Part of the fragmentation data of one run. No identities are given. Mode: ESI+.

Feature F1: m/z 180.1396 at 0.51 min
(86.978;3)
(104.041;2)
(121.067;42)
(126.024;3)
(130.986;3)
(132.961;3)
(156.074;4)
(163.070;5)
(169.045;5)
(180.139;100)

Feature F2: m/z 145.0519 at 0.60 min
(84.960;37)
(113.033;74)
(114.089;28)
(115.932;23)
(117.053;27)
(122.021;100)
(126.041;40)
(128.008;22)
(129.105;27)
(145.053;80)

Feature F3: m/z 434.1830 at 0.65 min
(132.000;98)
(173.075;78)
(245.844;93)
(255.018;73)
(272.154;71)
(289.056;83)
(339.115;95)
(339.992;76)
(375.161;100)
(392.917;78)

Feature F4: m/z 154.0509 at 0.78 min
(79.054;4)
(82.070;5)
(83.086;6)
(110.060;4)
(129.955;6)
(130.984;5)
(136.936;5)
(140.978;5)
(154.052;100)

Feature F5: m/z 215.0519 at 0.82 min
(141.000;32)
(169.058;40)
(215.053;100)

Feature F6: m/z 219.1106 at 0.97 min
(143.966;12)
(169.950;21)
(172.056;20)
(194.941;13)
(197.048;17)
(209.033;22)
(217.101;85)
(219.112;100)

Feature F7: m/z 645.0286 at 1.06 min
(486.184;73)
(495.912;68)
(518.545;59)
(530.947;66)
(538.410;95)
(554.345;100)
(566.651;93)
(575.794;90)
(618.294;68)
(624.119;59)

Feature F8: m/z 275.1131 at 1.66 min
(140.073;8)
(172.076;7)
(179.109;8)
(198.963;8)
(203.028;7)
(211.985;7)
(212.031;13)
(215.035;11)
(248.895;10)
(275.110;100)

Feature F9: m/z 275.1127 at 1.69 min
(143.059;9)
(198.062;9)
(200.957;12)
(226.937;11)
(231.086;16)
(235.003;10)
(256.197;11)
(268.950;10)
(273.131;9)
(275.109;100)

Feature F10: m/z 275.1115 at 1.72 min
(162.975;6)
(189.981;8)
(200.075;6)
(203.914;9)
(231.090;10)
(243.109;6)
(250.939;7)
(254.106;10)
(268.111;8)
(275.109;100)

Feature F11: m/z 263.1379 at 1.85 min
(124.075;2)
(166.946;2)
(180.061;3)
(230.259;5)
(231.091;2)
(232.065;2)
(239.081;2)
(241.227;2)
(261.131;100)
(263.136;28)

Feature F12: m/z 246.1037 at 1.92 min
(112.110;41)
(112.989;35)
(162.129;49)
(176.006;63)
(184.131;49)
(199.091;35)
(241.006;37)
(242.009;69)
(246.104;100)

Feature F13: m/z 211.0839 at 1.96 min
(134.999;6)
(138.965;6)
(139.045;8)
(151.097;6)
(154.065;11)
(175.100;12)
(193.971;6)
(194.976;8)
(196.060;15)
(211.086;100)

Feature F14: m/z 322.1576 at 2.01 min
(86.066;6)
(86.096;9)
(116.990;7)
(124.074;4)
(141.042;5)
(196.985;5)
(277.088;7)
(303.144;100)
(304.158;14)
(322.156;25)

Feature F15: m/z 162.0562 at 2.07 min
(115.057;8)
(116.052;6)
(116.973;6)
(128.023;9)
(139.033;7)
(144.047;36)
(145.045;5)
(148.058;6)
(153.027;8)
(162.055;100)

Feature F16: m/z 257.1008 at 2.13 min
(154.086;5)
(164.949;8)
(181.163;6)
(204.977;6)
(214.208;11)
(215.009;7)
(229.052;7)
(232.959;9)
(239.150;14)
(257.099;100)

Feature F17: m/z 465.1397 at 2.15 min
(222.924;9)
(225.004;7)
(232.118;9)
(237.076;10)
(278.112;12)
(309.139;10)
(388.824;9)
(393.130;14)
(414.883;10)
(465.136;100)

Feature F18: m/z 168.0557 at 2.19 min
(84.959;7)
(100.032;6)
(114.039;6)
(126.046;21)
(126.991;6)
(135.050;9)
(139.053;25)
(144.001;6)
(148.057;8)
(168.057;100)

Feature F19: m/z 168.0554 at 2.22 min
(84.961;9)
(95.048;4)
(125.987;4)
(126.963;4)
(135.048;4)
(139.053;7)
(148.058;19)
(155.047;12)
(157.021;6)
(168.056;100)

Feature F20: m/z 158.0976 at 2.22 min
(106.993;9)
(117.057;9)
(125.003;13)
(128.952;5)
(130.064;7)
(138.966;4)
(143.075;16)
(144.077;4)
(156.057;8)
(158.098;100)

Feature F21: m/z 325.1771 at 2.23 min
(120.085;5)
(133.088;5)
(189.103;6)
(207.112;23)
(225.125;6)
(254.072;5)
(265.911;7)
(280.176;8)
(323.184;6)
(325.178;100)

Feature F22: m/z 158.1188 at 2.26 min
(97.066;10)
(106.995;23)
(114.974;7)
(125.003;18)
(128.948;14)
(135.946;9)
(136.059;6)
(143.074;8)
(144.078;6)
(158.117;100)

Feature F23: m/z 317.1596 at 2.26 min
(155.083;15)
(231.078;26)
(241.049;23)
(259.118;44)
(277.130;100)
(278.138;15)
(284.119;18)
(294.122;18)
(302.130;24)
(317.156;45)

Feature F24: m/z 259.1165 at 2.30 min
(103.038;7)
(114.088;6)
(116.990;7)
(137.061;6)
(180.099;6)
(232.070;4)
(234.009;6)
(253.044;7)
(254.926;7)
(259.116;100)

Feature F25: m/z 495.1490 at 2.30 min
(177.063;7)
(315.372;8)
(353.906;8)
(375.214;9)
(376.218;8)
(382.673;9)
(409.815;10)
(446.528;7)
(471.063;8)
(495.150;100)

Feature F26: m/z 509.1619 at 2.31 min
(90.975;7)
(168.100;12)
(182.032;7)
(195.074;8)
(287.147;6)
(306.021;7)
(352.932;8)
(451.765;7)
(474.010;7)
(509.166;100)

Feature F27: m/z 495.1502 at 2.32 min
(248.912;6)
(256.048;7)
(299.098;6)
(320.840;10)
(331.223;6)
(391.207;7)
(478.292;7)
(492.993;8)
(493.229;10)
(495.146;100)

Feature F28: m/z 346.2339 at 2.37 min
(89.061;38)
(133.087;38)
(134.091;5)
(177.113;18)
(221.140;5)
(283.175;4)
(327.202;100)
(328.205;28)
(329.208;4)
(344.230;7)

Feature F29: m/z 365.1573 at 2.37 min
(305.158;11)
(306.163;1)
(363.164;100)
(365.158;16)

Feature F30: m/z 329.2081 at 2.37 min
(89.061;100)
(90.063;6)
(133.087;96)
(134.089;9)
(177.113;40)
(178.118;6)
(221.139;10)
(239.149;7)
(283.178;7)
(327.202;92)

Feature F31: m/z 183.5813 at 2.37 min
(126.046;35)
(139.053;32)
(141.952;10)
(145.020;15)
(148.056;20)
(159.971;34)
(161.066;100)
(163.031;21)
(178.141;11)
(181.042;12)

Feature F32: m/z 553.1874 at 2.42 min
(155.068;7)
(332.669;7)
(349.176;9)
(409.354;8)
(441.135;7)
(468.242;8)
(522.107;7)
(550.297;7)
(550.971;7)
(553.188;100)

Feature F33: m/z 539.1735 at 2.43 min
(236.029;8)
(253.069;8)
(283.120;7)
(306.948;6)
(419.218;17)
(456.884;7)
(466.839;8)
(499.268;9)
(504.047;7)
(539.178;100)

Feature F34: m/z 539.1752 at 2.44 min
(181.050;8)
(286.909;7)
(379.138;7)
(390.799;8)
(419.218;14)
(430.512;7)
(501.175;7)
(514.283;11)
(537.241;17)
(539.178;100)

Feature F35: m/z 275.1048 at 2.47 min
(156.081;15)
(157.085;7)
(159.094;42)
(167.074;13)
(184.078;37)
(185.082;12)
(195.065;9)
(202.088;100)
(212.069;9)
(275.101;35)

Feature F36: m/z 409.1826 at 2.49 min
(127.074;2)
(130.993;2)
(216.899;2)
(320.189;2)
(354.984;3)
(367.992;2)
(393.111;2)
(407.029;3)
(407.189;84)
(409.184;100)

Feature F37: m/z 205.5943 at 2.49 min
(126.045;13)
(139.053;24)
(145.016;24)
(161.023;9)
(161.066;83)
(163.029;29)
(181.037;15)
(182.073;10)
(183.079;100)
(189.046;16)

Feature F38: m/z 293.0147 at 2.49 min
(83.048;8)
(124.054;10)
(126.049;9)
(129.111;10)
(137.101;12)
(146.098;9)
(167.027;8)
(232.966;10)
(263.989;13)
(293.011;100)

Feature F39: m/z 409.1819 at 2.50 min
(349.186;9)
(350.192;2)
(407.139;5)
(407.190;100)
(409.184;43)

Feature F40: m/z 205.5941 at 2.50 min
(117.056;5)
(145.018;12)
(161.066;88)
(163.029;26)
(174.077;5)
(181.042;10)
(183.081;100)
(184.081;13)
(187.096;6)
(189.040;12)

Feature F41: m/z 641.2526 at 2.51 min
(89.061;12)
(108.044;2)
(133.087;20)
(156.013;9)
(177.115;5)
(178.119;2)
(271.034;11)
(371.228;100)
(372.233;22)
(373.232;5)

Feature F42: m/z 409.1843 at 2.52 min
(349.186;11)
(350.188;2)
(407.189;100)
(409.188;10)

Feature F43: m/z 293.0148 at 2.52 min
(116.071;14)
(145.084;12)
(163.032;9)
(208.085;9)
(227.075;9)
(229.125;12)
(234.124;12)
(250.039;9)
(259.055;9)
(293.016;100)

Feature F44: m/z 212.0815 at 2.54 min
(136.086;5)
(153.124;6)
(154.017;6)
(161.031;8)
(161.067;8)
(165.039;5)
(177.115;7)
(183.082;23)
(190.068;7)
(212.084;100)

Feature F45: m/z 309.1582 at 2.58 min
(151.039;14)
(173.053;23)
(188.049;10)
(221.114;12)
(225.077;29)
(275.093;17)
(276.091;13)
(280.127;16)
(288.082;11)
(309.159;100)

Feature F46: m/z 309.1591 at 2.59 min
(132.043;12)
(151.038;11)
(173.050;11)
(181.055;13)
(225.077;40)
(256.107;11)
(275.093;45)
(280.131;12)
(307.229;10)
(309.159;100)

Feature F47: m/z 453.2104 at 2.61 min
(178.020;1)
(182.080;1)
(299.101;2)
(413.102;1)
(435.156;1)
(436.663;1)
(450.543;1)
(451.129;1)
(451.215;69)
(453.213;100)

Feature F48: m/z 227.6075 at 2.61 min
(139.052;12)
(145.018;20)
(161.066;97)
(163.030;38)
(174.073;15)
(183.080;100)
(189.043;39)
(205.039;13)
(205.094;98)
(207.055;71)

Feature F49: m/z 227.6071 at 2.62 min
(139.058;8)
(145.015;18)
(161.066;42)
(163.027;20)
(174.077;8)
(181.038;14)
(183.080;60)
(189.041;23)
(205.091;100)
(207.054;34)

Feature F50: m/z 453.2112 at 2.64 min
(393.210;9)
(394.213;2)
(451.216;100)
(453.215;11)

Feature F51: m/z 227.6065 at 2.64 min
(136.991;11)
(139.053;14)
(145.018;18)
(161.065;44)
(163.029;15)
(174.076;13)
(182.066;11)
(183.081;43)
(205.094;100)
(207.058;31)

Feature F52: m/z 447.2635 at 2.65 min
(89.061;15)
(103.040;24)
(133.087;20)
(177.113;13)
(191.092;8)
(235.119;8)
(393.209;6)
(429.234;100)
(430.238;26)
(447.263;9)

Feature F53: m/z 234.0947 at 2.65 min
(146.046;11)
(147.038;19)
(148.054;8)
(159.055;8)
(182.065;11)
(183.079;16)
(189.041;11)
(205.099;15)
(207.049;9)
(234.095;100)

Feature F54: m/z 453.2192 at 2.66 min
(393.210;12)
(394.214;2)
(451.216;100)
(453.220;6)

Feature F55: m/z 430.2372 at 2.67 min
(87.046;5)
(89.061;54)
(103.040;20)
(131.073;6)
(133.086;64)
(175.098;6)
(177.114;22)
(221.138;11)
(415.254;100)
(416.256;11)

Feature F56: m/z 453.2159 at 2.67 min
(393.213;10)
(394.218;2)
(451.093;1)
(451.216;100)
(453.220;7)

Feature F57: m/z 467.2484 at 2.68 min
(111.984;4)
(309.054;3)
(334.035;3)
(344.161;3)
(349.181;3)
(407.193;16)
(409.184;4)
(448.267;3)
(465.194;100)
(467.245;58)

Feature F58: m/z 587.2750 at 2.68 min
(225.096;8)
(257.074;6)
(268.103;6)
(338.171;11)
(401.713;7)
(491.268;6)
(496.228;7)
(535.057;6)
(569.246;7)
(587.269;100)

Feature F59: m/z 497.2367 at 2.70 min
(156.103;2)
(196.115;2)
(247.076;2)
(305.129;3)
(363.161;2)
(390.178;2)
(454.303;2)
(494.817;2)
(495.241;75)
(497.239;100)

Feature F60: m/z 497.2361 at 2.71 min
(239.071;1)
(321.064;1)
(333.064;2)
(364.114;2)
(414.946;1)
(451.213;2)
(462.460;1)
(495.163;1)
(495.241;73)
(497.236;100)

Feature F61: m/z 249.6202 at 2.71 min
(139.055;13)
(145.018;22)
(161.067;22)
(163.027;38)
(183.078;25)
(189.043;16)
(205.092;28)
(207.056;66)
(227.107;100)
(233.071;21)

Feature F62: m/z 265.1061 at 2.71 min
(109.060;7)
(159.076;10)
(161.060;8)
(163.142;8)
(183.121;9)
(191.123;16)
(203.013;7)
(226.074;14)
(256.138;8)
(265.108;100)

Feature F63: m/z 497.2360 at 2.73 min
(393.203;1)
(437.238;12)
(438.241;2)
(495.242;100)
(497.237;33)

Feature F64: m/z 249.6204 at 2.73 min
(126.045;21)
(161.065;31)
(163.032;17)
(183.082;16)
(189.043;26)
(205.090;28)
(207.054;41)
(225.065;25)
(227.106;100)
(233.071;31)

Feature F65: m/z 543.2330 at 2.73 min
(181.036;7)
(207.051;12)
(251.081;20)
(277.098;15)
(385.206;8)
(497.226;100)
(498.237;16)
(501.235;8)
(523.271;8)
(541.281;23)

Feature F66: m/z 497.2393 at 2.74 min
(437.236;11)
(438.241;2)
(495.242;100)
(497.243;10)

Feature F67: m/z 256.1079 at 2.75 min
(118.942;5)
(129.031;6)
(146.043;13)
(148.060;6)
(169.054;6)
(177.059;6)
(183.081;10)
(205.092;20)
(253.862;7)
(256.107;100)

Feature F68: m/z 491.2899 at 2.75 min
(87.046;7)
(89.061;16)
(103.040;22)
(133.086;26)
(177.113;10)
(235.118;11)
(437.237;10)
(473.260;100)
(474.264;20)
(491.289;20)

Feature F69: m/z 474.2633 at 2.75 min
(87.045;5)
(89.061;40)
(103.040;14)
(133.087;49)
(147.066;4)
(177.114;20)
(221.138;7)
(235.117;4)
(459.281;100)
(460.283;14)

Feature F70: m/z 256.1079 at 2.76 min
(146.043;12)
(155.050;16)
(161.067;18)
(174.081;20)
(183.078;46)
(196.093;30)
(205.092;15)
(207.059;16)
(227.106;23)
(256.108;100)

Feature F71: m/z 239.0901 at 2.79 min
(99.988;10)
(135.045;7)
(135.117;6)
(157.051;10)
(180.104;7)
(180.988;10)
(196.925;7)
(219.083;9)
(229.050;9)
(239.090;100)

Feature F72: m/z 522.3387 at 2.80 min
(89.061;42)
(133.087;47)
(177.113;24)
(221.140;7)
(265.166;5)
(503.307;100)
(504.311;23)
(505.314;6)
(520.333;88)
(522.341;4)

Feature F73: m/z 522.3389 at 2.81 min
(87.045;4)
(89.060;40)
(133.087;45)
(177.113;23)
(221.140;6)
(503.307;100)
(504.310;22)
(505.311;5)
(520.333;87)
(522.339;5)

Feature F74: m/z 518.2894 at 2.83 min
(87.044;3)
(89.060;39)
(103.040;6)
(133.087;41)
(177.114;22)
(221.139;9)
(265.163;3)
(309.192;4)
(503.307;100)
(504.311;18)

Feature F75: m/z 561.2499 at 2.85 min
(113.067;5)
(341.143;5)
(457.659;4)
(459.918;5)
(465.134;7)
(475.974;5)
(503.298;6)
(540.234;5)
(545.139;6)
(561.249;100)

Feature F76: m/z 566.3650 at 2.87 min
(89.061;23)
(133.087;25)
(177.113;12)
(221.139;3)
(265.165;3)
(547.333;62)
(548.335;16)
(549.340;4)
(564.359;100)
(566.366;5)

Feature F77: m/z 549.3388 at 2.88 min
(87.045;8)
(89.060;77)
(133.087;95)
(134.090;7)
(175.099;6)
(177.113;56)
(221.140;17)
(265.164;9)
(309.190;6)
(547.333;100)

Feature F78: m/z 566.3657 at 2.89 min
(89.061;21)
(133.087;26)
(177.113;11)
(221.139;4)
(265.166;2)
(547.333;63)
(548.336;16)
(549.339;3)
(564.359;100)
(566.364;6)

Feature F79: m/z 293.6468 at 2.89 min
(145.018;22)
(163.027;34)
(189.044;24)
(207.054;45)
(227.106;37)
(233.069;41)
(249.117;33)
(251.082;62)
(271.132;100)
(277.097;52)

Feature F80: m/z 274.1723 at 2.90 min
(80.053;16)
(86.097;18)
(89.061;63)
(109.103;18)
(116.138;29)
(133.087;100)
(151.980;14)
(177.114;31)
(215.039;18)
(235.130;22)

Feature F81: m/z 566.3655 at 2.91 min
(89.061;32)
(133.087;34)
(177.113;15)
(221.139;5)
(265.167;3)
(547.333;70)
(548.337;17)
(549.338;5)
(564.359;100)
(566.365;7)

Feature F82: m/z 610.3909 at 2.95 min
(89.061;21)
(133.087;26)
(134.090;1)
(177.113;11)
(221.138;4)
(591.360;45)
(592.362;15)
(593.363;3)
(608.386;100)
(610.390;7)

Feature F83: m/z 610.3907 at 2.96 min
(87.045;3)
(89.061;26)
(133.087;31)
(177.113;11)
(221.139;3)
(591.359;44)
(592.361;12)
(593.364;2)
(608.385;100)
(610.388;6)

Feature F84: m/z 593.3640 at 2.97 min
(87.045;7)
(89.061;59)
(133.087;71)
(177.113;44)
(221.140;14)
(265.166;9)
(309.192;6)
(547.331;7)
(591.358;100)
(593.360;8)

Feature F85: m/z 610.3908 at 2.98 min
(87.046;3)
(89.061;26)
(133.087;27)
(177.113;11)
(221.139;3)
(591.359;45)
(592.363;12)
(593.366;3)
(608.386;100)
(610.392;7)

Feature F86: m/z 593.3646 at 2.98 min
(87.045;9)
(89.060;63)
(133.087;76)
(175.099;7)
(177.113;39)
(221.139;16)
(265.163;8)
(547.335;7)
(591.360;100)
(593.367;8)

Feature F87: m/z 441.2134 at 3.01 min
(98.059;5)
(114.102;4)
(133.089;3)
(157.109;7)
(223.076;11)
(225.093;32)
(226.096;5)
(285.118;10)
(311.087;5)
(441.214;100)

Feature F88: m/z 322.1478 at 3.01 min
(136.074;9)
(139.054;19)
(159.047;12)
(164.076;33)
(182.082;12)
(190.069;14)
(218.099;11)
(227.106;13)
(271.128;9)
(322.147;100)

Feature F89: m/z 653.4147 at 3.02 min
(87.046;5)
(89.061;46)
(131.072;5)
(133.087;53)
(177.114;29)
(221.139;7)
(635.384;93)
(636.387;31)
(637.394;7)
(653.415;100)

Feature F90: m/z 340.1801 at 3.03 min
(83.053;1)
(89.061;4)
(133.087;3)
(144.076;2)
(166.092;1)
(189.116;1)
(329.687;2)
(337.676;2)
(338.173;3)
(340.180;100)

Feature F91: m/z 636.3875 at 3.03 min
(87.045;10)
(89.061;71)
(131.071;8)
(133.087;100)
(177.113;46)
(221.140;18)
(265.166;11)
(353.220;7)
(397.244;8)
(636.387;32)

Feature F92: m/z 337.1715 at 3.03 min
(89.061;22)
(133.087;8)
(144.077;7)
(166.091;13)
(188.107;7)
(207.056;5)
(233.069;5)
(315.156;6)
(329.186;6)
(337.171;100)

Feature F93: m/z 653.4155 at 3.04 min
(87.045;6)
(89.061;43)
(133.087;57)
(177.113;24)
(221.140;7)
(309.190;4)
(635.385;98)
(636.389;30)
(637.393;7)
(653.415;100)

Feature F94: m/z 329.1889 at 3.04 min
(89.061;100)
(124.082;7)
(133.087;54)
(144.079;44)
(166.091;26)
(177.113;18)
(188.104;27)
(221.139;9)
(283.174;8)
(329.184;12)

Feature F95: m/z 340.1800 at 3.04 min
(89.060;2)
(133.087;2)
(144.078;1)
(166.089;2)
(177.113;1)
(188.106;2)
(316.154;1)
(338.171;4)
(338.674;1)
(340.180;100)

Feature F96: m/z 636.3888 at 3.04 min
(87.044;13)
(89.061;84)
(133.087;100)
(134.091;10)
(177.113;55)
(221.141;17)
(265.167;10)
(309.192;11)
(397.247;7)
(636.388;48)

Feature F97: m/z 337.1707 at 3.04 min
(89.061;16)
(133.087;8)
(144.076;8)
(166.091;10)
(188.104;7)
(251.083;7)
(277.095;6)
(315.158;6)
(329.191;7)
(337.171;100)

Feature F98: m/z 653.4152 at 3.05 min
(87.045;6)
(89.061;51)
(133.087;51)
(134.091;4)
(177.113;23)
(221.138;8)
(635.385;100)
(636.389;30)
(637.392;7)
(653.415;99)

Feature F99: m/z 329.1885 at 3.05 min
(89.061;100)
(133.088;57)
(134.092;12)
(144.078;32)
(166.092;50)
(177.112;22)
(188.104;16)
(210.114;13)
(221.139;9)
(329.187;8)

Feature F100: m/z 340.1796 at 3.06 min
(89.060;3)
(133.085;2)
(144.079;2)
(177.111;2)
(210.119;1)
(330.185;1)
(337.672;1)
(338.173;3)
(338.674;1)
(340.179;100)

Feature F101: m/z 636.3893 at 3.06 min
(87.045;10)
(89.061;99)
(133.087;100)
(175.098;10)
(177.113;61)
(221.139;22)
(265.165;11)
(309.189;9)
(591.354;8)
(636.390;60)

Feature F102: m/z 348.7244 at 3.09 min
(89.061;100)
(133.087;80)
(144.077;18)
(146.098;14)
(155.102;25)
(177.115;38)
(221.139;17)
(283.172;11)
(340.214;19)
(347.168;37)

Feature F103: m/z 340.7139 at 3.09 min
(80.055;18)
(87.044;6)
(89.061;100)
(102.069;30)
(124.082;19)
(133.087;97)
(155.101;33)
(177.114;36)
(178.118;7)
(221.138;7)

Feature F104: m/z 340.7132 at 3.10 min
(80.056;18)
(89.060;95)
(102.069;21)
(124.081;16)
(133.087;100)
(146.095;10)
(155.101;23)
(177.114;31)
(199.128;6)
(221.141;12)

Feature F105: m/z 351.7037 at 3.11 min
(89.060;100)
(133.087;52)
(134.092;4)
(144.078;62)
(166.092;37)
(177.114;30)
(188.105;26)
(210.117;13)
(221.140;10)
(283.172;7)

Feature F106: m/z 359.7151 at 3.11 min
(89.061;100)
(133.087;79)
(144.078;62)
(166.092;64)
(177.112;28)
(188.105;68)
(210.118;29)
(232.131;15)
(351.203;41)
(351.703;22)

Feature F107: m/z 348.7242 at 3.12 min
(89.060;100)
(102.068;12)
(133.087;71)
(144.079;11)
(155.100;31)
(166.090;12)
(177.112;45)
(199.127;14)
(221.143;11)
(285.111;14)

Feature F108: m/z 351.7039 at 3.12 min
(87.042;9)
(89.061;100)
(90.067;6)
(133.087;71)
(144.077;52)
(166.090;54)
(175.100;6)
(177.112;11)
(188.104;40)
(221.138;11)

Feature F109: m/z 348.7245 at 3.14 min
(89.061;34)
(102.070;21)
(107.051;33)
(133.087;31)
(155.101;19)
(177.115;30)
(225.092;73)
(267.104;38)
(285.113;100)
(286.110;23)

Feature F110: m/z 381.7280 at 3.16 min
(89.060;100)
(133.086;59)
(144.078;46)
(166.092;49)
(177.113;38)
(188.104;31)
(210.119;30)
(221.141;11)
(232.130;24)
(373.217;42)

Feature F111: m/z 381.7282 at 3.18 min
(89.061;100)
(133.087;66)
(144.079;38)
(166.093;33)
(177.114;32)
(188.104;39)
(210.120;23)
(232.131;18)
(362.222;13)
(373.216;24)

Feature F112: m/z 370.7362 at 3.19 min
(89.060;100)
(102.066;18)
(133.087;90)
(155.100;31)
(175.093;16)
(177.112;52)
(178.122;14)
(199.124;24)
(221.143;17)
(362.222;15)

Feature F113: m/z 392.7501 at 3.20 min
(89.061;87)
(102.069;14)
(133.087;100)
(155.100;23)
(177.113;62)
(199.127;25)
(221.139;38)
(243.155;20)
(384.240;23)
(391.193;28)

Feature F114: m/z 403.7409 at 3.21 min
(89.061;100)
(133.086;79)
(144.078;24)
(166.091;45)
(177.113;42)
(188.104;29)
(199.126;18)
(210.116;24)
(232.132;32)
(395.226;38)

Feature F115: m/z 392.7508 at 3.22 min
(89.061;85)
(102.069;11)
(133.087;100)
(155.101;20)
(166.091;11)
(177.114;45)
(199.127;19)
(221.141;25)
(265.167;11)
(384.238;18)

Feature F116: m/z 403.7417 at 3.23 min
(89.061;100)
(133.087;83)
(144.077;46)
(166.091;27)
(177.113;39)
(188.105;44)
(221.139;30)
(232.131;33)
(395.230;54)
(395.725;28)

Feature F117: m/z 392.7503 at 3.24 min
(89.061;100)
(102.068;19)
(124.082;21)
(133.087;91)
(155.098;20)
(166.092;12)
(177.113;63)
(199.128;22)
(221.140;18)
(384.244;12)

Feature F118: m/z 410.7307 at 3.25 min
(87.045;57)
(89.061;44)
(131.076;64)
(166.092;99)
(188.105;100)
(195.089;70)
(269.118;47)
(325.079;46)
(387.078;74)
(402.230;72)

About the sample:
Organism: Homo sapiens
Mass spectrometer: maXis impact HD
Study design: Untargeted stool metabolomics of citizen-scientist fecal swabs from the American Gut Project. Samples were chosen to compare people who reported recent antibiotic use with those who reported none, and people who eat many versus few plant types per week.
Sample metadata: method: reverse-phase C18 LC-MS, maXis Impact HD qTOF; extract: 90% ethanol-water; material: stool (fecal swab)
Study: American Gut Phase 1 - Metabolomics
